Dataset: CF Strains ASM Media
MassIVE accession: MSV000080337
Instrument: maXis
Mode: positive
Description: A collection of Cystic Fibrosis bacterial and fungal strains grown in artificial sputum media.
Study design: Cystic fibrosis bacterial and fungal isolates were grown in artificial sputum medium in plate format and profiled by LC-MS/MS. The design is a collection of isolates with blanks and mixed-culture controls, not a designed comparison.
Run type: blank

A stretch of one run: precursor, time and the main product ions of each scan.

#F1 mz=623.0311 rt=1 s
strong (>30%): 415.9708 455.9860 477.9875 540.0068 541.0080 558.0148 623.0290
medium (5-30%): 125.9895 163.1784 204.9769 248.9096 289.9417 329.9558 331.9538 353.9570 393.9659 413.9749 414.9666 463.7582 475.9914 478.9841 543.1192

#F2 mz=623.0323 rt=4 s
strong (>30%): 455.9854 477.9933 540.0073 623.0332
medium (5-30%): 105.9846 185.0324 287.9429 289.9472 290.9900 291.9368 329.9597 331.9536 353.9526 354.9392 393.9680 395.9588 411.9739 413.9792 415.9677 475.9978 541.0129 558.0174

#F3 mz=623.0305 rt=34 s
strong (>30%): 475.9896 540.0048 558.0149 623.0341
medium (5-30%): 86.9243 125.9871 204.9727 247.9381 287.9459 289.9445 290.9273 294.1008 330.0161 331.9580 393.9701 395.9719 413.9725 455.9850 457.9771 458.9885 477.9870 541.0037

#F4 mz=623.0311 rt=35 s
strong (>30%): 393.9666 475.9930 477.9893 540.0044 541.0131 558.0174 623.0333
medium (5-30%): 105.9936 250.9080 290.9270 308.0275 329.9598 331.9459 333.9457 351.9645 413.9722 415.9747 416.9656 422.4890 455.9883 479.0135 480.8822

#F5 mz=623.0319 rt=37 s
strong (>30%): 477.9877 540.0081 558.0172 623.0286
medium (5-30%): 125.0051 245.9327 247.9663 269.9373 290.0039 291.9401 331.9562 351.9583 393.9744 413.9735 415.9703 455.9883 475.9979 494.0109 539.2344 540.9996 601.9996 602.0502

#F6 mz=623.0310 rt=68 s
strong (>30%): 393.9720 540.0071 623.0316
medium (5-30%): 125.9961 131.0074 229.9231 285.9525 289.9416 290.9220 371.9708 373.9574 395.9731 406.8365 413.9716 415.9672 460.4803 475.9906 476.0281 477.9880 478.9852 541.0078 558.0200

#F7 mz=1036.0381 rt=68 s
strong (>30%): 115.0358 943.9897 944.9944
medium (5-30%): 239.0177 364.9404 413.3012 414.3040 527.0530 718.7742 805.2133 851.3021 943.5194 945.0770 945.6638 946.0129 950.0273
weak (<5%): 117.0417 800.5608 916.8202 927.1234 941.9081 943.0859

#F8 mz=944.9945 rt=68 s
strong (>30%): 134.0118 632.6885 756.7553 781.9299 824.6317 944.9979
medium (5-30%): 325.2666 518.8931 625.3349 645.8161 665.7243 679.7170 683.9578 739.7253 785.6809 827.7399 882.7266 932.1721

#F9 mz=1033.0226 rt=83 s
strong (>30%): 115.0389 526.5089 943.9905
medium (5-30%): 415.1177 416.2687 535.5110 624.9572 664.5195 698.8176 707.5520 804.7509 818.6203 843.2015 902.4972 909.4857 911.7892 940.6152 944.9858 945.1198 945.8105 964.6285 970.5151

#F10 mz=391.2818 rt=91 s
strong (>30%): 149.0228
medium (5-30%): 150.0219 164.9632 225.9795 249.1667 292.1235 309.1520 311.1579 347.1958 347.2255
weak (<5%): 151.1073 229.0168

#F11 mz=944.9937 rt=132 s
strong (>30%): 115.0417 157.0488 205.0674 701.6163 782.7930 802.7393 862.0544 944.9911
medium (5-30%): 289.1955 469.8826 606.9115 628.3811 630.9150 644.0445 654.0768 694.0965 707.1823 746.6730 747.7651 807.0254 816.5460 856.6584

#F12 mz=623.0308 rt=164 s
strong (>30%): 393.9705 477.9922 540.0079 558.0167 623.0295
medium (5-30%): 216.8842 245.9329 249.1041 271.0099 298.9652 311.9617 331.9568 351.8117 373.7771 373.9628 413.9720 415.9706 455.9890 475.9847 489.9616 541.0134 558.0720

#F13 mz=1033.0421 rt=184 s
strong (>30%): 943.9932
medium (5-30%): 115.0344 355.2687 380.9825 413.2649 464.4431 526.5026 528.1260 535.5065 535.5433 536.4868 582.7637 622.1378 679.1420 687.7165 762.4861 828.7010 845.6855 896.6783 945.0121 946.0001 948.7473

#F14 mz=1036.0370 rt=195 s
strong (>30%): 943.9893 944.9946
medium (5-30%): 115.0365 116.0397 241.1124 414.2682 474.6868 526.4952 644.0141 697.7101 720.8177 768.1292 805.6431 812.1617 854.1707 902.6536 921.9918 933.7641 943.6183 944.2351 946.0173 1002.6709

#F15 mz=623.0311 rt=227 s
strong (>30%): 393.9694 475.9890 540.0035 558.0110 623.0330
medium (5-30%): 184.9621 203.0767 203.9558 204.9763 270.9966 289.9450 307.9822 331.9465 332.9405 391.9697 413.9774 414.0736 416.9553 455.9887 477.9906 495.9931 618.2518

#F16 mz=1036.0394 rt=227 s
strong (>30%): 943.9929
medium (5-30%): 80.9445 115.0385 117.0374 140.0688 153.0710 225.8810 269.1411 372.0495 413.2570 527.0074 584.7762 776.9631 793.9100 844.5357 898.8703 913.5370 917.2418 942.8420 943.7333 945.0017 946.7586

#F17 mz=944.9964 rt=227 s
strong (>30%): 256.8244 303.1488 319.2219 376.8731 440.8461 511.7050 546.8546 556.8665 584.4878 644.0083 650.9235 675.0609 676.9888 692.6987 705.6341 721.8154 732.0305 741.9221 776.6104 848.8623 932.0024 944.9890

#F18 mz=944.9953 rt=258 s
strong (>30%): 343.1224 490.7096 516.8169 572.9250 644.0090 662.8809 788.1960 796.6918 803.0827 829.3136 848.9723 871.9285 928.5223 942.8907 944.9871
medium (5-30%): 442.9229 546.6501 706.3365 714.6287 728.6246 739.4822 775.8553

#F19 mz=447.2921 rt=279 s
strong (>30%): 447.2887
medium (5-30%): 83.9769 121.0299 166.9800 169.9845 174.9286 204.9733 205.1298 208.8563 225.9136 247.0873 277.1635 285.9792 300.9168 334.9090 338.9775 355.1261 376.0089 389.2484 406.2591 419.7230 445.2516

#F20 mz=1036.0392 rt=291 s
strong (>30%): 115.0358 943.9923 944.9910
medium (5-30%): 199.0880 237.0518 413.2607 414.2798 476.6631 533.3281 566.8270 576.6707 606.8132 608.8862 610.9629 672.9756 714.8091 813.7419 832.1665 880.6960 922.0338 945.1807 946.0366

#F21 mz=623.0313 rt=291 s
strong (>30%): 331.9461 393.9736 475.9966 477.9859 540.0059 541.0110 558.0131 623.0330
medium (5-30%): 86.0959 185.9420 205.9478 225.9735 315.2986 351.9530 354.9352 395.9522 414.9516 424.7760 460.6764 483.5230 494.0043 602.1506

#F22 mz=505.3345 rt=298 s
strong (>30%): 505.3359
medium (5-30%): 100.9461 204.9050 219.0527 226.0451 240.9762 249.1508 272.9995 287.2513 298.0341 299.8522 301.1375 323.2083 353.9883 358.8708 363.0326 382.8470 394.0517 414.2724 415.9968 422.0108 473.0589

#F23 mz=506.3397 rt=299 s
strong (>30%): 415.2632 506.3399
medium (5-30%): 100.9880 131.0005 219.1674 223.0455 234.8837 244.8799 245.1600 252.1405 256.8719 275.0033 288.1516 315.1467 321.2029 338.9006 382.9830 413.2583 414.2784 426.1617 426.7815 434.2883

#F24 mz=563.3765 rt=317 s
strong (>30%): 563.3758
medium (5-30%): 117.0933 151.0047 157.0064 172.9076 186.0803 229.0529 255.1927 278.9636 312.9418 322.9120 331.9365 340.8469 375.8897 388.8997 397.1201 399.7906 402.7611 404.8183 508.6205 533.3605 555.0245

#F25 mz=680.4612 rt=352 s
strong (>30%): 169.0166 663.0442 680.4630
medium (5-30%): 79.0244 142.9465 159.0052 188.9629 285.9456 295.2369 312.7657 313.0822 353.2593 479.7885 534.9476 536.2056 567.0540 574.9247 601.1899 605.2073 639.0240 659.3078 665.1137

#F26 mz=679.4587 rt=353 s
strong (>30%): 679.4593
medium (5-30%): 82.9453 136.9153 169.0165 186.0801 233.1806 319.1895 356.9939 365.1337 366.7232 401.1107 433.2945 458.7325 465.0897 522.2079 529.0258 544.1518 544.2631 550.8870 567.3235 590.4034 627.7226

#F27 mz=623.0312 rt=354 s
strong (>30%): 331.9540 393.9747 413.9738 455.9854 475.9920 477.9897 540.0068 558.0192 623.0330
medium (5-30%): 105.9845 118.0049 204.9703 244.9266 246.9091 248.7743 372.0183 415.9753 425.9031 536.8177 540.9967 559.0134 560.0132

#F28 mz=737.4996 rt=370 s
strong (>30%): 644.0215 737.5000
medium (5-30%): 84.0461 115.0374 117.0546 125.0006 177.1415 237.0028 248.9187 292.2287 295.1926 345.1319 369.1562 376.9347 563.5189 565.3182 587.0421 601.5069 645.0095 645.1644 699.1800 711.4224

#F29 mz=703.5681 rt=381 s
strong (>30%): 184.0728
medium (5-30%): 124.9983 128.0662 149.1125 164.9911 169.7953 184.2111 185.0819 186.0774 213.1616 351.2111 356.9940 365.1490 437.1888 461.2224 517.7568 536.0306 572.8531 585.4055 605.5338 637.9540 644.0059

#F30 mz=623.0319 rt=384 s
strong (>30%): 475.9908 540.0059 623.0320
medium (5-30%): 172.0303 174.1356 243.1443 269.9307 269.9731 289.9496 308.7570 331.9529 345.0470 353.0091 415.9726 472.7132 478.9703 496.0652 541.0063 558.0107 561.0677 594.8995 621.4151

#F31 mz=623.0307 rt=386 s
strong (>30%): 455.9873 477.9901 540.0037 558.0184 623.0309
medium (5-30%): 100.9501 248.9832 289.9598 309.0749 333.9568 351.9479 373.9659 384.7319 393.9709 395.9661 415.9731 457.7839 475.9967 476.9882 540.1057 541.0003 620.9498

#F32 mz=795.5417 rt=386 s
strong (>30%): 795.5422
medium (5-30%): 124.0711 145.1007 148.9912 161.0017 184.0709 220.8984 227.1344 295.2165 308.9037 310.9124 349.2767 432.7736 512.3120 562.8443 597.3457 609.0922 623.5167 626.5184 744.9949 791.9672 793.5511

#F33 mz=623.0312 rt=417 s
strong (>30%): 393.9676 540.0084 623.0290
medium (5-30%): 125.9894 186.9599 204.9705 264.2715 289.9396 292.0861 331.9908 353.1064 353.9585 391.9712 415.9718 434.9558 475.9931 477.9979 478.9854 541.0327 558.0220 558.0867 611.7003

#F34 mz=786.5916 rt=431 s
strong (>30%): 184.0722
medium (5-30%): 81.0661 86.0922 99.1170 135.1186 184.1605 185.0739 274.9836 472.2464 484.8876 487.1357 503.3482 543.5078 572.2396 599.4852 642.5615 675.2360 688.6390 690.6227 709.0700 747.1395 786.5934

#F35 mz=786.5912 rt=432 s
strong (>30%): 184.0721
medium (5-30%): 104.1061 107.9768 185.0755 185.1052 190.9546 264.2777 284.8743 315.2279 350.2766 376.1939 429.0885 460.7871 505.2364 605.5522 628.6296 659.4965 666.5344 690.6435 726.5596 782.5775 786.5994

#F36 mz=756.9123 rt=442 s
strong (>30%): 184.0752
medium (5-30%): 136.0630 164.0096 178.0421 185.0690 219.0762 229.1038 247.0779 253.8289 319.6870 355.0699 366.1716 374.8611 440.8750 472.1427 473.1626 485.4261 507.0253 572.6248 619.5073 636.3685 696.9739

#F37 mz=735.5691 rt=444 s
strong (>30%): 184.0730
medium (5-30%): 65.0475 171.0201 185.0768 186.0720 334.7890 340.8099 349.2395 380.8271 395.8294 402.8206 465.1370 483.3874 496.2644 566.5192 575.4920 591.5302 619.1561 641.5197 647.0590 692.7191 695.9929

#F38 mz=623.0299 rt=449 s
strong (>30%): 455.9854 475.9937 477.9881 478.9812 540.0035 558.0170 623.0253
medium (5-30%): 123.0127 245.9511 265.2674 289.9288 301.9830 303.9691 310.9822 311.9473 329.9579 332.9400 336.9454 393.9681 395.9656 457.0055 573.3619

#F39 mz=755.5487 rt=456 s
strong (>30%): 184.0726
medium (5-30%): 57.0272 79.9318 86.0982 90.9811 99.0794 146.9817 176.0373 183.9873 185.0747 195.0002 227.0625 244.0875 249.1446 302.2114 345.2465 353.1586 437.1184 504.3479 571.5296 658.5783 698.4969

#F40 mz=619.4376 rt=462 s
strong (>30%): 125.9938 229.9199 393.9680 413.9705 415.9625 477.9865 540.0070 541.0140 558.0192 619.4328
medium (5-30%): 89.0574 115.0352 129.1076 131.0801 149.0300 185.9540 196.8644 248.9861 290.0071 290.9354 456.0077 567.3333

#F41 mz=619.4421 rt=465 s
strong (>30%): 477.9829 540.0077 619.4383
medium (5-30%): 138.9114 184.0790 190.0630 264.9311 286.9281 287.9574 363.3017 375.8279 393.9690 415.9735 436.9480 478.9810 531.2919 541.0110 557.0399 558.0076 581.5309 612.3002 614.0229

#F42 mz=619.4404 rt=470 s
strong (>30%): 269.9373 351.9642 393.9667 413.1032 413.9856 447.0153 477.9821 540.0091 540.0588 558.0350 619.4402
medium (5-30%): 80.9462 140.9005 208.9656 227.9290 232.9836 331.9530 347.7330 429.7766 455.9909 476.0014 559.0121

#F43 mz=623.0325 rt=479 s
strong (>30%): 477.9909 540.0017 623.0320
medium (5-30%): 124.9962 142.9490 144.0014 164.9581 173.0147 215.1807 243.9292 274.9310 291.2238 309.9459 329.9512 331.9528 391.9831 415.9670 475.9976 516.3425 524.2957 550.3232 558.0145

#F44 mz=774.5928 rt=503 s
strong (>30%): 184.0741
medium (5-30%): 169.0761 185.0736 186.0749 245.0420 265.2516 395.3316 406.9649 414.1747 440.9755 441.2970 445.1555 446.1879 464.2889 498.6012 574.5629 601.5023 629.5599 633.5831 635.7173 664.5453 772.4924

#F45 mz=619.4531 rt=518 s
strong (>30%): 108.0823 175.1367 264.2690 282.2756 477.9881 484.4330 540.0114
medium (5-30%): 72.0786 117.0886 157.1210 184.9784 204.1604 309.1556 309.9635 323.3373 478.9882 502.5152 554.3740 554.4957 573.0870 582.0684 594.6335

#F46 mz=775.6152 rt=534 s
strong (>30%): 184.0731 185.0773
medium (5-30%): 86.0923 107.9646 133.0976 145.1009 183.9956 185.1028 313.2620 326.2714 338.2756 341.2949 410.3204 444.4137 499.5473 501.9004 575.5023 606.5640 617.4960 630.5507 633.6943 693.9848

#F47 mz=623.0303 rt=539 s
strong (>30%): 264.2664 540.0074 558.0114 623.0319
medium (5-30%): 82.0625 122.9908 166.9864 247.8975 248.9748 354.9878 393.9705 411.9889 413.9778 443.2032 451.1902 475.9977 478.0748 490.7932 505.3619 605.5849 619.4584 620.4136

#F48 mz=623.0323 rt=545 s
strong (>30%): 264.2672 540.0046 558.0121 623.0348
medium (5-30%): 88.0063 109.0683 185.1135 206.9648 231.1758 253.2183 264.3298 292.9328 351.9681 354.9467 434.9601 457.9751 461.9020 477.9855 479.9980 494.0075 620.7950 621.3729

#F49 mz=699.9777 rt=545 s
strong (>30%): 184.0738
medium (5-30%): 86.1034 117.0897 118.0914 175.1321 185.0784 186.1228 200.0064 233.1779 234.1837 244.1684 327.8351 368.1336 389.2527 561.3713 563.5092 604.5316 605.5367 685.5586 688.9841
weak (<5%): 126.0609 302.1321

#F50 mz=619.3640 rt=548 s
strong (>30%): 264.2647 540.0051 617.5847
medium (5-30%): 226.9727 250.2535 255.2404 265.2613 289.9416 299.8765 339.3109 351.9767 391.9870 393.9870 395.9664 400.3909 406.2954 475.9836 477.3753 551.4103 573.3615 595.0842 619.3668

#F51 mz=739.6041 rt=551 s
strong (>30%): 184.0735 185.0753 381.2951
medium (5-30%): 122.9688 125.1007 146.9842 149.1345 164.0086 164.0301 186.0770 191.1801 201.1578 264.2651 382.3885 564.5012 565.5090 599.4984 600.5159 601.5085 603.5320 683.4937 735.5820

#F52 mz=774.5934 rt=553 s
strong (>30%): 184.0722
medium (5-30%): 95.0879 185.0765 186.0838 205.1072 299.0715 308.2857 347.0180 413.2568 491.3703 590.5104 605.5286 616.5378 629.5425 633.5802 659.5992 660.6309 694.0099 731.0304 736.0374 772.5732 774.6043

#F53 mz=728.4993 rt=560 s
strong (>30%): 184.0733 233.1763
medium (5-30%): 117.0898 175.1351 186.1244 195.0031 229.1341 261.1738 302.2017 337.1613 366.2214 381.2892 508.3740 561.5061 589.5175 590.5604 591.5344 610.9829 640.2815 725.5070 726.0057 728.5044

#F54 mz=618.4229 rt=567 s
strong (>30%): 87.0419 95.0879 132.0972 165.0934 175.1301 183.2089 209.0920 221.1408 233.1748 248.9940 259.1711 264.2650 282.2753 335.3058 340.3608 353.2445 430.2837 477.9877 539.9944 604.6018 615.5972 616.5728

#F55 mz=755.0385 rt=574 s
strong (>30%): 117.0915 184.0741
medium (5-30%): 112.1203 146.1155 146.9818 175.1311 182.0217 184.0993 186.1332 200.1160 201.1550 204.1518 215.1491 234.1763 292.2119 314.2302 389.2527 474.6821 496.3401 497.3859 698.4868 752.4473

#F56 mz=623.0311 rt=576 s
strong (>30%): 264.2694 282.2755 540.0029 623.0308
medium (5-30%): 99.9977 115.0758 157.1221 252.2653 255.1609 260.2924 265.2700 268.2937 271.9332 331.9424 341.3534 352.9681 393.9737 410.3926 477.9915 494.0176 524.6962 620.3721

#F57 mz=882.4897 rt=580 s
strong (>30%): 305.9787 306.9824 882.4812
medium (5-30%): 102.1078 103.0984 111.1184 155.8278 166.1293 190.9079 273.1833 283.0104 283.9959 285.9960 289.9224 303.9916 307.9783 322.1334 410.3722 512.1902 569.2002 603.5237 621.6068

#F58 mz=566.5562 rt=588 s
strong (>30%): 264.2700 265.2676 282.2778
medium (5-30%): 157.1184 176.0847 239.1560 245.0045 248.9062 254.2472 255.0561 264.3166 279.2823 281.2983 283.2782 298.1646 310.3118 311.3129 312.3281 319.2678 325.0944 327.3370 516.5274

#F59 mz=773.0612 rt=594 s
strong (>30%): 175.1288 184.0734 233.1727
medium (5-30%): 62.9216 95.0860 99.0834 117.0933 125.9671 168.0876 176.1409 206.1761 215.1544 221.1378 221.1763 242.2896 271.1928 293.6952 313.1989 599.5049 628.5205 631.5487 633.5749

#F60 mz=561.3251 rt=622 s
strong (>30%): 282.2801 310.3107 327.3367 559.3837 559.5189 561.3253
medium (5-30%): 115.0758 129.0670 149.1344 177.1283 237.1130 281.2928 286.8406 297.7906 299.3012 301.7969 309.3237 397.1674 429.2822 515.3266 558.5572 559.6044

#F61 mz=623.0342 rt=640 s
strong (>30%): 264.2668 282.2807 540.0078 558.0164 623.0324
medium (5-30%): 95.0879 199.1330 224.2454 250.2486 252.2674 256.1463 265.2700 311.2877 393.9659 428.4015 455.9870 476.0062 477.9976 478.9923 533.4018 619.3635 620.3680

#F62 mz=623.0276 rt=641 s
strong (>30%): 264.2703 265.2754 282.2756 620.3822 621.3741 623.0333
medium (5-30%): 115.0758 137.0969 197.0766 247.2404 250.2535 262.2750 263.2537 283.2630 292.9191 356.3524 434.6906 435.7896 540.0038 606.5962 620.6155 621.4885

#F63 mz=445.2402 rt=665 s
strong (>30%): 445.2407
medium (5-30%): 118.9569 161.0269 183.0690 236.0367 272.0478 324.0916 331.2268 341.1990 353.2294 359.1833 373.3501 387.1882 399.2357 399.2776 400.2315 415.1296 443.1317 443.3031
